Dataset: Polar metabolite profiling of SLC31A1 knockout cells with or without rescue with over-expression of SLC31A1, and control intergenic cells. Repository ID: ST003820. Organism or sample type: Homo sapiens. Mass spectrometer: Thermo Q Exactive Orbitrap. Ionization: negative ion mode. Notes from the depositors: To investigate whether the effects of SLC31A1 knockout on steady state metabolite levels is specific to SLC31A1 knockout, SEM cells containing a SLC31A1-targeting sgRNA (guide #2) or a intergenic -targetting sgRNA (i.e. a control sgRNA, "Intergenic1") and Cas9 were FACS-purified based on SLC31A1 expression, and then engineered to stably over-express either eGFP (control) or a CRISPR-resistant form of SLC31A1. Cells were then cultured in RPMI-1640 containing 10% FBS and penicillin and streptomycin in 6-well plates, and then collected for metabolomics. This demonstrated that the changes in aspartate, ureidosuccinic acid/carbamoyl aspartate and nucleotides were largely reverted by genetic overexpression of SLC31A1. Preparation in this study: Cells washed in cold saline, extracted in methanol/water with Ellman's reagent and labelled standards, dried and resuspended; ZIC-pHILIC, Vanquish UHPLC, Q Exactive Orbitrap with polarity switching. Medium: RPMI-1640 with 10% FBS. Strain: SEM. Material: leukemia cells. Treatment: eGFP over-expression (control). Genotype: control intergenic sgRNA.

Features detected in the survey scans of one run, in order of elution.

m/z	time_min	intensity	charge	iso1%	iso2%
76.970	5.77	1.6e6	-	-	-
176.056	5.77	1.4e6	-	-	-
780.947	5.77	9.3e5	-	-	-
229.010	5.77	5.3e5	-	-	-
151.994	5.77	4.6e5	-	-	-
136.040	5.79	1.8e6	-	-	-
365.992	5.79	1.6e6	-	-	-
187.022	5.79	1.4e6	-	-	-
278.012	5.79	1.1e6	-	-	-
362.969	5.79	1.0e6	-	-	-
160.061	5.79	9.3e5	-	-	-
237.124	5.79	7.5e5	-	-	-
320.006	5.79	6.9e5	-	-	-
104.035	5.79	6.9e5	-	-	-
834.900	5.79	6.8e5	-	-	-
297.883	5.79	4.9e5	-	-	-
289.028	5.79	4.4e5	-	-	-
395.022	5.81	6.0e5	-	-	-
396.002	5.81	3.7e5	-	-	-
84.332	5.82	1.5e6	-	-	-
122.025	5.82	1.2e6	-	-	-
295.987	5.82	4.9e5	-	-	-
88.988	5.82	4.8e5	-	-	-
129.019	5.82	4.2e5	-	-	-
230.994	5.82	4.0e5	-	-	-
303.045	5.82	2.6e5	-	-	-
366.970	5.85	1.1e6	-	-	-
88.004	5.85	7.5e5	-	-	-
258.977	5.85	3.7e5	-	-	-
248.002	5.85	2.9e5	-	-	-
270.035	5.85	2.9e5	-	-	-
80.965	5.87	2.9e6	-	-	-
166.014	5.87	1.0e6	-	-	-
318.035	5.87	4.9e5	-	-	-
152.985	5.87	3.5e5	-	-	-
287.923	5.87	3.3e5	-	-	-
275.026	5.90	5.3e5	-	-	-
157.123	5.90	4.4e5	-	-	-
222.982	5.90	3.4e5	-	-	-
385.979	5.90	3.2e5	-	-	-
236.105	5.90	2.7e5	-	-	-
269.054	5.90	2.6e5	-	-	-
275.029	5.92	8.5e5	-	-	-
307.003	5.92	3.3e5	-	-	-
364.998	5.92	2.2e6	-	-	-
729.995	5.92	1.2e6	-	-	-
363.017	5.92	9.3e5	-	-	-
100.986	5.92	6.2e5	-	-	-
168.012	5.92	3.7e5	-	-	-
311.995	5.92	3.5e5	-	-	-
278.021	5.92	3.0e5	-	-	-
96.970	5.92	2.7e5	-	-	-
90.028	5.95	1.3e6	-	-	-
362.974	5.95	6.7e5	-	-	-
274.993	5.95	4.5e5	-	-	-
257.996	5.98	7.9e5	-	-	-
150.002	5.98	7.5e5	-	-	-
394.751	5.98	7.1e5	-	-	-
394.915	5.98	5.8e5	-	-	-
218.023	5.98	5.3e5	-	-	-
306.967	5.98	4.9e5	-	-	-
112.999	5.98	4.5e5	-	-	-
245.971	5.98	4.5e5	-	-	-
480.071	5.98	3.7e5	-	-	-
174.099	5.98	3.7e5	-	-	-
216.992	5.98	3.7e5	-	-	-
209.002	5.98	3.7e5	-	-	-
395.045	5.98	3.3e5	-	-	-
394.875	5.98	3.1e5	-	-	-
116.072	5.98	3.0e5	-	-	-
220.007	5.98	2.8e5	-	-	-
186.045	6.00	3.6e6	-	-	-
172.958	6.00	1.6e6	-	-	-
384.975	6.00	1.5e6	-	-	-
394.923	6.00	1.0e6	-	-	-
426.954	6.00	1.0e6	-	-	-
153.992	6.00	8.7e5	-	-	-
72.993	6.00	8.4e5	-	-	-
106.041	6.00	7.2e5	-	-	-
294.179	6.00	6.1e5	-	-	-
834.901	6.00	5.7e5	-	-	-
394.907	6.00	4.6e5	-	-	-
109.041	6.00	4.6e5	-	-	-
275.033	6.00	4.1e5	-	-	-
95.014	6.00	4.1e5	-	-	-
261.042	6.00	3.9e5	-	-	-
87.996	6.00	3.7e5	-	-	-
495.891	6.00	3.7e5	-	-	-
307.003	6.00	3.6e5	-	-	-
156.996	6.00	3.5e5	-	-	-
422.995	6.00	3.4e5	-	-	-
425.989	6.00	3.3e5	-	-	-
274.074	6.00	3.1e5	-	-	-
261.974	6.00	3.0e5	-	-	-
418.942	6.00	2.6e5	-	-	-
363.024	6.03	3.2e5	-	-	-
462.918	6.03	2.7e5	-	-	-
586.982	6.06	7.0e5	-	-	-
274.993	6.06	4.6e5	-	-	-
248.019	6.06	2.7e5	-	-	-
